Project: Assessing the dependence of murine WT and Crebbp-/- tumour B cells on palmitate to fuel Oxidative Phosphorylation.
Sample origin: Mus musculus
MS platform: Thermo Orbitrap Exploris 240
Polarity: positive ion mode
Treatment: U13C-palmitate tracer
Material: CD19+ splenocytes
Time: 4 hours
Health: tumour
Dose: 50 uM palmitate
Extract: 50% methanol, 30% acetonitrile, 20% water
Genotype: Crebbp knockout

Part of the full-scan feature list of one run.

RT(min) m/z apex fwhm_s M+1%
6.48 162.103 8.2e4 9 -
6.48 714.565 7.0e4 20 -
6.48 165.120 5.9e4 8 -
6.48 787.168 5.4e4 7 -
6.49 162.109 6.0e5 7 -
6.49 162.117 5.0e5 11 20
6.49 162.107 2.5e5 6 -
6.49 471.557 1.3e5 4 -
6.49 162.140 1.0e5 16 -
6.49 162.127 7.7e4 5 -
6.49 192.159 6.3e4 22 -
6.51 104.071 9.4e5 7 -
6.51 164.143 5.1e5 208 -
6.51 220.133 9.1e4 10 -
6.51 313.546 6.9e4 19 -
6.51 174.113 5.7e4 8 -
6.52 103.039 5.4e5 9 -
6.52 147.092 4.6e5 41 -
6.52 163.110 3.4e5 9 8
6.52 102.091 2.0e5 10 -
6.52 786.165 1.3e5 9 -
6.52 118.123 9.3e4 12 -
6.52 759.223 5.9e4 31 -
6.54 79.452 3.0e5 6 -
6.54 160.128 9.7e4 5 -
6.54 185.128 8.9e4 16 -
6.54 878.068 6.3e4 8 -
6.56 162.109 3.8e5 4 -
6.56 198.089 3.4e5 7 -
6.56 549.065 8.3e4 6 -
6.56 364.552 8.3e4 14 -
6.56 421.549 7.8e4 16 -
6.56 161.130 7.3e4 10 -
6.56 162.085 5.4e4 9 -
6.57 552.060 4.4e5 20 -
6.57 162.118 3.9e5 7 -
6.57 160.136 2.0e5 6 -
6.57 875.073 1.5e5 16 -
6.57 162.122 1.1e5 8 -
6.57 871.078 1.0e5 21 -
6.59 79.230 5.1e5 9 -
6.59 101.060 2.3e5 8 -
6.59 873.076 1.8e5 14 -
6.59 420.551 1.4e5 15 -
6.59 392.052 7.6e4 15 -
6.59 711.110 6.1e4 5 -
6.59 654.073 5.4e4 11 -
6.59 552.559 5.2e4 21 -
6.60 181.038 5.3e5 13 -
6.60 150.128 3.5e5 118 -
6.60 551.062 2.8e5 19 -
6.60 605.063 2.6e5 15 -
6.60 289.041 2.6e5 12 -
6.60 497.060 2.5e5 13 -
6.60 550.063 2.3e5 15 -
6.60 501.054 2.1e5 13 -
6.60 872.077 2.0e5 12 -
6.60 344.042 2.0e5 14 -
6.60 341.045 1.2e5 13 -
6.60 503.051 1.1e5 14 -
6.60 495.063 9.1e4 13 -
6.60 666.055 6.3e4 8 -
6.60 234.041 6.2e4 10 -
6.62 283.050 8.2e5 12 -
6.62 446.054 8.0e5 14 29
6.62 79.008 4.3e5 9 -
6.62 554.057 3.5e5 23 -
6.62 78.786 2.2e5 10 -
6.62 417.555 1.5e5 16 -
6.62 395.048 1.5e5 13 -
6.62 664.058 1.2e5 7 -
6.62 472.555 9.8e4 19 -
6.62 311.549 9.4e4 14 -
6.62 874.575 7.7e4 7 -
6.62 200.139 6.0e4 11 -
6.62 611.055 5.6e4 19 -
6.62 712.567 5.6e4 8 -
6.63 707.076 1.1e6 13 7
6.63 287.044 8.7e5 13 -
6.63 342.044 8.6e5 13 -
6.63 721.056 7.2e5 13 7
6.63 444.057 6.3e5 13 45
6.63 79.230 5.2e5 5 -
6.63 553.059 5.0e5 15 -
6.63 79.452 4.2e5 7 -
6.63 660.064 2.8e5 13 12
6.63 658.067 2.8e5 14 -
6.63 391.054 2.7e5 12 -
6.63 418.554 2.7e5 8 -
6.63 393.051 2.7e5 12 -
6.63 339.048 2.5e5 11 -
6.63 555.056 2.5e5 20 -
6.63 79.674 2.4e5 11 -
6.63 606.062 2.4e5 17 -
6.63 419.552 2.2e5 14 -
6.63 874.074 2.0e5 9 -
6.63 442.060 1.8e5 14 42
6.63 656.070 1.7e5 10 -
6.63 450.048 1.7e5 9 -
6.63 603.066 1.5e5 11 -
6.63 876.071 1.4e5 19 59
6.63 365.550 1.1e5 7 -
6.63 337.051 1.1e5 10 -
6.63 232.044 1.1e5 16 -
6.63 312.547 9.8e4 13 -
6.63 79.896 9.6e4 9 -
6.63 183.035 7.9e4 8 -
6.63 366.549 7.3e4 7 -
6.63 422.548 6.9e4 5 -
6.63 715.023 6.0e4 5 -
6.63 470.558 5.6e4 15 -
6.63 291.038 5.6e4 11 -
6.65 499.057 3.2e5 12 -
6.65 607.060 3.0e5 16 52
6.65 604.065 1.7e5 12 -
6.65 213.016 1.4e5 7 -
6.65 389.057 1.2e5 13 -
6.65 416.557 1.1e5 6 -
6.65 230.047 9.3e4 11 -
6.65 870.080 8.8e4 19 -
6.65 474.553 7.3e4 8 -
6.65 553.558 5.8e4 19 -
6.65 367.548 5.3e4 15 -
6.66 556.054 1.7e5 16 42
6.66 232.118 7.6e4 40 -
6.66 85.076 7.6e4 9 -
6.66 182.190 7.5e4 30 -
6.69 192.138 2.4e5 35 -
6.69 166.053 1.9e5 8 -
6.71 212.076 6.3e4 33 -
6.73 229.122 9.8e4 6 -
6.73 335.128 8.6e4 5 -
6.73 714.029 7.8e4 5 -
6.73 345.003 7.1e4 7 -
6.73 337.125 5.4e4 6 -
6.74 292.036 2.8e5 12 13
6.74 718.023 1.6e5 6 -
6.74 720.020 1.4e5 6 -
6.74 156.984 9.6e4 34 -
6.74 212.112 8.8e4 10 -
6.74 722.017 7.3e4 6 -
6.74 871.152 6.7e4 5 -
6.76 434.039 7.8e4 35 -
6.76 212.055 6.8e4 8 -
6.76 158.081 6.8e4 47 -
6.77 88.076 1.8e5 17 -
6.77 229.199 6.6e4 47 -
6.77 368.600 5.9e4 10 -
6.79 205.068 4.5e5 12 -
6.79 247.058 1.6e5 9 -
6.79 294.033 1.1e5 11 -
6.79 475.143 6.0e4 9 -
6.79 172.097 5.5e4 34 -
6.79 271.227 5.2e4 47 -
6.80 323.175 1.3e5 20 -
6.80 100.077 1.3e5 9 -
6.80 262.144 6.5e4 27 -
6.80 349.994 6.1e4 10 -
6.82 503.124 1.8e5 14 -
6.82 212.107 1.1e5 10 -
6.82 309.042 7.8e4 10 -
6.82 338.342 5.5e4 46 -
6.83 212.052 1.2e5 54 -
6.83 474.144 6.5e4 21 -
6.83 344.091 5.9e4 7 -
6.83 304.087 5.9e4 9 -
6.83 471.136 5.6e4 14 -
6.83 306.130 5.5e4 9 -
6.85 190.107 3.6e5 51 9
6.85 247.129 1.7e5 10 -
6.85 416.156 1.0e5 17 -
6.85 520.130 9.7e4 10 -
6.85 332.149 8.1e4 23 -
6.85 505.120 7.4e4 15 -
6.85 317.171 6.2e4 42 -
6.85 314.179 5.4e4 41 -
6.86 645.127 6.2e4 32 -
6.88 333.169 1.7e5 35 -
6.88 228.123 1.4e5 43 -
6.88 180.087 9.0e4 10 -
6.90 212.088 6.6e5 19 -
6.90 419.663 7.2e4 8 -
6.90 360.181 5.4e4 47 -
6.91 385.129 1.9e5 10 -
6.91 486.281 1.5e5 35 -
6.91 579.278 7.4e4 33 -
6.91 275.135 5.8e4 9 -
6.91 225.124 5.7e4 95 -
6.91 300.144 5.4e4 23 -
6.93 105.074 2.6e5 14 -
6.94 382.201 4.0e5 35 -
6.94 596.217 2.4e5 10 32
6.94 627.116 9.5e4 32 -
6.94 261.121 6.9e4 32 -
6.94 226.107 6.6e4 29 -
6.94 579.688 6.1e4 13 -
6.94 445.154 5.5e4 10 -
6.96 215.094 3.2e5 6 -
6.96 88.076 2.1e5 10 -
6.96 434.167 1.1e5 25 -
